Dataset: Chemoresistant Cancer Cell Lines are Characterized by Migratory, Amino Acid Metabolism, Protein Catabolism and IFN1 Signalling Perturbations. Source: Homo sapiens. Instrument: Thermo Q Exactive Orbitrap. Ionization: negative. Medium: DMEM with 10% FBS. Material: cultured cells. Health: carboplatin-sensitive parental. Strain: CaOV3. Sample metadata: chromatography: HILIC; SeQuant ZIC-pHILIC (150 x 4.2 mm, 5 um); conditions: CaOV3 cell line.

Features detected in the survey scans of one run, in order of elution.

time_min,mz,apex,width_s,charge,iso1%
4.02,448.306,4.0e6,13,-,-
4.04,138.860,3.2e6,35,-,-
4.05,567.841,3.7e6,8,-,-
4.07,223.131,2.7e6,8,-,-
4.13,379.014,4.5e6,19,-,-
4.13,202.596,4.1e6,18,-,-
4.14,301.045,3.1e6,6,-,-
4.22,214.832,3.2e6,6,-,-
4.23,960.727,3.3e6,6,-,-
4.23,236.759,3.3e6,6,-,-
4.25,116.899,4.0e6,42,-,-
4.29,89.024,3.2e6,27,-,-
4.31,263.070,4.2e6,22,-,-
4.31,451.329,3.5e6,9,-,-
4.34,299.047,3.4e6,23,-,-
4.34,92.068,3.2e6,25,-,-
4.35,401.290,3.1e6,5,-,-
4.37,245.155,4.7e6,26,-,-
4.37,156.066,4.1e6,10,-,-
4.37,231.123,3.1e6,3,-,-
4.38,182.045,4.0e6,5,-,-
4.38,372.154,2.4e6,5,-,-
4.40,189.542,4.1e6,7,-,-
4.40,539.412,3.7e6,6,-,-
4.40,203.868,3.4e6,16,-,-
4.41,96.970,1.7e6,86,-,-
4.43,219.175,3.1e6,16,-,-
4.43,366.120,1.4e6,12,-,-
4.43,547.990,1.4e6,12,2,50
4.43,184.142,1.3e6,26,-,-
4.43,229.134,9.6e5,18,-,-
4.43,486.343,8.6e5,22,-,-
4.43,848.595,6.8e5,31,-,-
4.43,171.139,6.8e5,22,-,-
4.43,1034.063,6.3e5,7,-,-
4.44,220.064,4.0e6,10,-,-
4.44,158.082,3.1e6,8,-,-
4.44,89.024,2.4e6,13,-,-
4.44,302.978,1.1e6,14,-,-
4.44,336.326,9.1e5,13,-,-
4.44,267.123,8.9e5,4,-,-
4.44,546.486,6.3e5,9,-,-
4.46,271.018,2.1e6,11,2,36
4.46,298.155,1.8e6,9,1,28
4.46,470.027,1.6e6,9,-,-
4.46,328.151,1.4e6,9,-,-
4.46,547.487,1.2e6,10,1,58
4.46,272.017,1.2e6,13,-,-
4.46,378.130,1.0e6,7,-,-
4.46,342.145,9.9e5,8,-,-
4.46,217.976,9.7e5,16,-,-
4.46,604.964,8.9e5,13,-,-
4.46,476.092,8.6e5,8,-,-
4.46,606.962,7.1e5,15,-,-
4.46,342.096,6.8e5,5,-,-
4.46,229.144,5.9e5,7,-,-
4.48,517.024,4.8e6,9,-,-
4.48,909.228,4.1e6,7,1,41
4.48,258.512,2.9e6,11,2,31
4.48,490.087,2.1e6,9,-,-
4.48,1094.986,9.9e5,11,1,87
4.48,472.025,9.0e5,8,1,47
4.48,471.032,8.8e5,6,-,-
4.48,240.913,6.2e5,14,-,-
4.49,820.569,3.6e6,88,-,-
4.49,167.531,9.1e5,8,-,-
4.49,642.124,8.4e5,6,-,-
4.49,742.538,6.3e5,27,-,-
4.49,822.576,5.8e5,43,-,-
4.51,517.105,1.3e6,5,-,-
4.51,543.043,8.2e5,10,1,36
4.51,364.658,6.3e5,11,3,106
4.51,205.159,6.1e5,15,-,-
4.52,98.967,7.0e5,24,-,-
4.54,187.007,5.0e6,16,-,-
4.54,846.584,2.4e6,39,-,-
4.55,1098.987,8.5e5,11,-,-
4.55,239.094,7.9e5,13,-,-
4.58,479.196,4.9e6,14,1,32
4.58,292.801,1.1e6,8,-,-
4.58,296.798,6.8e5,6,-,-
4.60,294.799,1.4e6,10,-,-
4.60,579.950,1.0e6,19,1,41
4.61,196.867,4.1e6,19,-,-
4.61,198.865,9.9e5,13,-,-
4.61,287.797,9.3e5,9,-,-
4.61,209.045,7.2e5,13,-,-
4.61,374.731,7.0e5,9,-,-
4.63,194.868,5.1e6,11,-,-
4.63,216.830,4.3e6,109,-,-
4.63,303.765,3.7e6,14,-,-
4.63,301.767,2.1e6,14,-,-
4.63,285.799,2.1e6,10,-,-
4.63,283.801,2.0e6,9,-,-
4.63,394.695,1.0e6,7,-,-
4.63,578.946,7.9e5,22,-,-
4.63,259.075,7.2e5,10,-,-
4.63,307.761,6.4e5,7,-,-
4.64,305.763,2.4e6,13,-,-
4.64,392.697,1.3e6,9,-,-
4.64,390.699,6.9e5,6,-,-
4.66,577.953,1.1e6,14,-,-
4.67,351.101,4.3e6,14,1,17
4.67,185.105,3.0e6,15,2,20
4.75,89.024,2.7e6,12,-,-
4.75,433.139,8.7e5,15,-,-
4.75,408.123,6.2e5,16,1,35
4.76,101.061,4.1e6,23,-,-
4.76,275.949,6.6e5,15,-,-
4.78,675.388,9.2e5,21,-,-
4.79,613.388,1.8e6,22,1,52
4.81,227.103,1.2e6,15,1,17
4.82,172.061,6.8e5,12,-,-
4.84,166.054,3.4e6,123,-,-
4.84,200.165,5.8e5,13,-,-
4.85,89.024,2.5e6,7,-,-
4.85,306.155,1.2e6,16,1,24
4.85,218.563,9.0e5,13,-,-
4.85,122.898,7.1e5,75,-,-
4.85,244.155,6.8e5,14,-,-
4.87,227.793,4.0e6,104,-,-
4.87,96.935,1.8e6,17,-,-
4.88,161.884,6.8e5,23,-,-
4.91,330.662,9.2e5,15,-,-
4.96,118.897,2.3e6,120,-,-
4.96,438.133,7.1e5,22,-,-
4.97,176.038,8.8e5,21,-,-
4.97,384.699,5.8e5,70,-,-
4.99,209.827,2.3e6,67,-,-
4.99,116.071,1.9e6,125,-,-
4.99,94.980,1.0e6,74,-,-
5.10,189.864,7.2e5,66,-,-
5.16,185.868,3.1e6,89,-,-
5.16,229.133,2.9e6,40,-,-
5.17,405.010,8.1e5,27,-,-
5.17,300.758,6.8e5,34,-,-
5.20,187.866,2.7e6,88,-,-
5.20,374.779,1.1e6,60,-,-
5.20,278.797,7.0e5,95,-,-
5.26,281.850,2.7e6,65,-,-
5.28,192.048,4.4e6,48,1,13
5.29,703.210,6.2e5,24,-,-
5.31,413.023,1.4e6,34,1,23
5.32,387.693,4.2e6,101,-,-
5.32,289.101,1.4e6,32,-,-
5.32,175.047,8.5e5,36,-,-
5.32,407.007,6.6e5,24,-,-
5.34,432.987,8.1e5,53,-,-
5.34,218.828,6.3e5,74,-,-
5.37,100.985,7.3e5,115,-,-
5.38,130.087,4.3e6,130,-,-
5.38,415.021,6.2e5,44,-,-
5.40,372.781,2.3e6,67,-,-
5.41,283.848,2.5e6,68,-,-
5.41,370.782,1.7e6,69,-,-
5.41,430.989,9.2e5,56,-,-
5.41,353.096,6.7e5,27,-,-
5.44,96.935,2.2e6,57,-,-
5.44,373.083,6.3e5,35,-,-
5.47,204.124,1.1e6,62,-,-
5.47,285.847,6.9e5,41,-,-
5.50,389.691,1.1e6,92,-,-
5.50,173.995,7.5e5,33,-,-
5.52,112.999,5.9e5,12,-,-
5.58,276.799,1.4e6,106,-,-
5.58,461.714,7.7e5,58,-,-
5.59,174.986,2.6e6,76,-,-
5.61,386.796,6.6e5,46,-,-
5.62,274.801,9.4e5,84,-,-
5.67,295.866,1.6e6,47,-,-
5.67,297.864,1.5e6,45,-,-
5.70,301.814,1.2e6,65,-,-
5.73,390.746,6.7e5,45,-,-
5.73,116.043,6.0e5,40,-,-
5.81,303.812,6.1e5,35,-,-
5.84,472.629,4.9e6,85,-,-
5.84,470.631,1.8e6,67,-,-
5.84,561.562,1.5e6,77,-,-
5.87,201.186,6.2e5,5,-,-
5.90,474.627,5.1e6,111,-,-
5.99,563.560,2.0e6,74,-,-
6.02,87.045,6.4e5,30,-,-
6.03,218.793,5.8e5,69,-,-
6.09,182.046,6.0e5,28,-,-
6.11,476.626,3.0e6,79,-,-
6.11,565.558,1.4e6,65,-,-
6.11,478.624,1.0e6,79,-,-
6.12,567.557,7.3e5,38,-,-
6.14,299.815,1.3e6,84,-,-
6.14,96.969,1.3e6,24,-,-
6.18,652.493,7.5e5,64,-,-
6.20,210.882,1.3e6,89,-,-
6.22,214.798,3.4e6,82,-,-
6.22,216.795,2.0e6,83,-,-
6.22,559.564,6.1e5,31,-,-
6.23,201.110,1.3e6,15,-,-
6.23,302.832,6.8e5,53,-,-
6.25,328.664,8.6e5,47,-,-
6.25,307.761,6.4e5,12,-,-
6.26,238.756,2.3e6,56,-,-
6.26,96.935,2.3e6,56,-,-
6.26,332.659,2.2e6,48,-,-
6.26,212.800,2.2e6,75,-,-
6.26,330.662,2.0e6,53,-,-
6.26,98.934,1.3e6,132,-,-
6.26,169.873,9.8e5,65,-,-
6.26,304.830,8.3e5,56,-,-
6.28,183.889,9.4e5,23,-,-
6.28,654.491,7.2e5,58,-,-
6.28,650.494,5.7e5,69,-,-
6.29,208.884,1.6e6,90,-,-
6.29,290.814,1.3e6,72,-,-
6.31,187.839,2.3e6,68,-,-
6.31,213.899,1.8e6,50,-,-
6.31,215.898,1.8e6,51,-,-
6.31,486.645,1.3e6,68,-,-
6.31,288.816,1.2e6,71,-,-
6.32,191.835,1.3e6,74,-,-
6.32,119.951,1.2e6,69,-,-
6.32,159.886,1.1e6,69,-,-
6.32,171.871,8.3e5,69,-,-
6.35,201.185,2.0e6,9,-,-
6.35,223.843,6.9e5,34,-,-
6.35,292.813,5.7e5,56,-,-
6.37,201.882,1.5e6,62,-,-
6.37,199.884,1.4e6,74,-,-
6.41,336.654,6.5e5,42,-,-
6.43,201.118,2.1e6,9,-,-
6.43,334.657,1.5e6,61,-,-
6.44,310.778,4.5e6,69,-,-
6.46,221.845,4.1e6,65,-,-
6.49,185.887,6.2e5,53,-,-
6.50,306.782,4.2e6,72,-,-
6.50,579.572,7.2e5,16,-,-
6.50,585.521,7.1e5,27,-,-
6.52,401.707,1.3e6,63,-,-
6.52,375.030,6.6e5,49,-,-
6.53,577.575,6.8e5,32,-,-
6.53,180.872,5.9e5,55,-,-
6.53,201.074,5.8e5,6,-,-
6.55,188.986,1.8e6,30,-,-
6.58,129.072,6.9e5,23,-,-
6.61,397.712,2.9e6,72,-,-
6.61,189.837,2.5e6,80,-,-
6.61,399.709,2.5e6,68,-,-
6.61,395.714,1.6e6,59,-,-
6.61,488.642,1.4e6,58,-,-
6.61,374.732,8.3e5,32,-,-
6.61,278.769,7.0e5,19,-,-
6.61,404.664,5.8e5,8,-,-
6.62,312.776,1.3e6,57,-,-
6.65,402.665,5.8e5,15,-,-
6.67,130.931,8.4e5,6,-,-
6.67,672.457,6.8e5,10,-,-
6.67,128.917,6.3e5,34,-,-
6.68,575.577,7.4e5,30,-,-
6.68,143.108,5.7e5,16,-,-
6.74,159.066,1.1e6,10,-,-
6.74,488.307,8.6e5,7,-,-
6.74,381.202,7.3e5,26,-,-
6.74,230.139,7.3e5,25,-,-
6.74,353.071,6.0e5,17,-,-
6.76,199.713,1.7e6,7,-,-
6.76,202.601,1.6e6,7,-,-
6.77,490.636,6.4e5,13,-,-
6.79,201.118,3.8e6,17,-,-
6.79,556.324,1.1e6,24,-,-
6.79,292.801,7.3e5,4,-,-
6.79,383.732,5.9e5,17,-,-
6.80,201.185,3.8e6,4,-,-
6.80,293.176,1.8e6,57,-,-
6.80,91.022,6.1e5,14,-,-
6.82,201.108,2.2e6,6,-,-
6.82,199.170,1.4e6,101,-,-
6.82,319.760,8.1e5,12,-,-
6.83,129.043,7.4e5,7,-,-
6.83,228.204,7.1e5,19,-,-
6.85,96.970,1.7e6,93,-,-
6.85,239.122,7.2e5,11,-,-
6.86,372.733,7.8e5,6,-,-
6.86,527.345,7.1e5,9,-,-
6.88,201.077,1.5e6,14,-,-
6.88,297.816,8.8e5,24,-,-
6.88,354.002,8.2e5,24,-,-
6.88,396.694,8.1e5,26,-,-
6.89,389.978,2.8e6,24,-,-
6.89,263.071,1.1e6,27,-,-
6.89,469.944,6.3e5,7,-,-
6.91,201.226,1.6e6,9,-,-
6.91,432.295,8.0e5,10,-,-
6.91,656.777,6.8e5,8,-,-
6.91,507.280,5.9e5,12,-,-
6.93,490.595,4.2e6,46,-,-
6.93,201.191,2.9e6,15,-,-
6.93,489.302,1.6e6,15,-,-
6.93,567.843,1.3e6,24,-,-
6.93,483.628,9.9e5,31,-,-
6.94,581.526,2.1e6,20,-,-
6.94,583.524,2.0e6,15,-,-
6.94,146.054,9.7e5,18,-,-
6.94,428.306,8.8e5,17,-,-
6.94,155.143,6.8e5,13,-,-
6.94,497.748,5.9e5,9,-,-
6.96,429.302,3.3e6,19,-,-
6.96,138.860,2.4e6,67,-,-
6.96,407.656,2.1e6,27,-,-
6.96,496.589,2.1e6,24,-,-
6.96,612.452,1.4e6,14,-,-
6.96,143.108,7.6e5,9,-,-
6.96,410.295,5.8e5,9,-,-
6.97,613.448,4.5e6,18,1,42
6.97,292.080,2.4e6,23,-,-
6.97,411.292,2.3e6,18,-,-
6.97,488.598,2.0e6,17,-,-
6.97,392.697,1.8e6,46,-,-
6.97,579.528,1.5e6,21,-,-
6.97,223.131,1.4e6,21,-,-
6.97,201.882,9.5e5,12,-,-
6.97,299.815,9.1e5,12,-,-
6.99,227.201,3.9e6,68,-,-
6.99,478.910,3.2e6,20,-,-
6.99,245.156,2.3e6,20,-,-
6.99,318.723,1.6e6,18,-,-
6.99,480.908,1.6e6,21,-,-
6.99,381.012,9.6e5,23,-,-
7.00,107.934,1.9e6,160,-,-
7.00,589.198,1.6e6,17,-,-
7.00,391.975,1.2e6,20,-,-
7.00,299.047,1.2e6,23,-,-
7.00,565.845,1.1e6,16,-,-
7.00,374.732,8.6e5,24,-,-
7.00,274.802,8.0e5,7,-,-
7.00,92.067,8.0e5,17,-,-
7.02,201.186,5.1e6,8,-,-
7.02,587.200,4.2e6,18,-,-
7.02,387.980,2.2e6,24,-,-
7.02,476.912,1.5e6,22,-,-
7.02,379.013,1.0e6,20,-,-
7.02,157.123,8.7e5,43,-,-
7.02,137.024,6.4e5,9,-,-
7.03,585.522,8.9e5,13,-,-
7.03,291.085,8.6e5,19,-,-
7.03,481.629,8.6e5,46,-,-
7.05,741.502,2.2e6,10,-,-
7.05,204.157,2.0e6,24,-,-
7.05,129.044,1.7e6,6,-,-
7.05,404.819,1.6e6,10,-,-
7.05,408.814,1.6e6,18,-,-
7.05,569.841,1.5e6,23,-,-
7.05,201.073,1.4e6,7,-,-
7.05,522.283,9.9e5,16,-,-
7.05,98.934,9.8e5,7,-,-
7.05,430.306,9.8e5,9,-,-
7.05,599.319,6.3e5,6,-,-
7.06,487.305,5.2e6,14,1,29
7.06,585.203,3.9e6,21,1,33
7.06,494.591,3.6e6,27,-,-
7.06,237.125,3.0e6,19,-,-
7.06,588.204,1.8e6,11,-,-
7.06,154.087,1.4e6,8,-,-
7.06,171.102,1.4e6,17,-,-
7.06,394.695,1.4e6,47,-,-
7.06,319.882,1.3e6,6,-,-
7.06,713.472,1.2e6,11,-,-
7.06,495.749,1.0e6,11,-,-
7.06,301.794,7.5e5,7,-,-
7.08,105.936,3.4e6,161,-,-
7.08,317.884,3.3e6,10,-,-
7.08,406.817,2.3e6,5,-,-
7.08,331.212,9.9e5,16,-,-
7.08,753.511,8.3e5,5,-,-
7.08,478.292,8.1e5,9,-,-
7.08,213.899,7.8e5,9,-,-
7.08,98.967,6.9e5,5,-,-
7.09,315.886,2.5e6,8,-,-
7.09,242.175,2.1e6,8,-,-
7.09,391.285,1.4e6,9,-,-
7.09,597.304,1.4e6,11,-,-
7.09,385.233,1.2e6,8,-,-
7.09,621.302,9.0e5,8,-,-
7.09,261.137,7.7e5,5,-,-
7.09,217.988,7.0e5,5,-,-
7.11,448.306,4.1e6,7,1,29
7.11,281.059,3.1e6,9,-,-
7.11,333.091,2.5e6,5,-,-
7.11,199.134,2.3e6,14,-,-
7.11,527.344,9.1e5,11,-,-
7.11,163.040,7.8e5,8,-,-
7.11,130.931,5.7e5,12,-,-
7.12,241.072,2.6e6,11,-,-
7.12,200.142,2.4e6,5,-,-
7.12,242.187,1.9e6,5,-,-
7.12,514.283,1.5e6,5,-,-
7.12,401.291,1.3e6,6,-,-
7.12,231.123,1.0e6,5,-,-
7.12,238.108,1.0e6,39,-,-
7.14,241.996,3.6e6,5,-,-
7.14,171.066,2.7e6,7,-,-
7.14,149.060,2.4e6,5,-,-
7.14,164.035,1.6e6,4,-,-
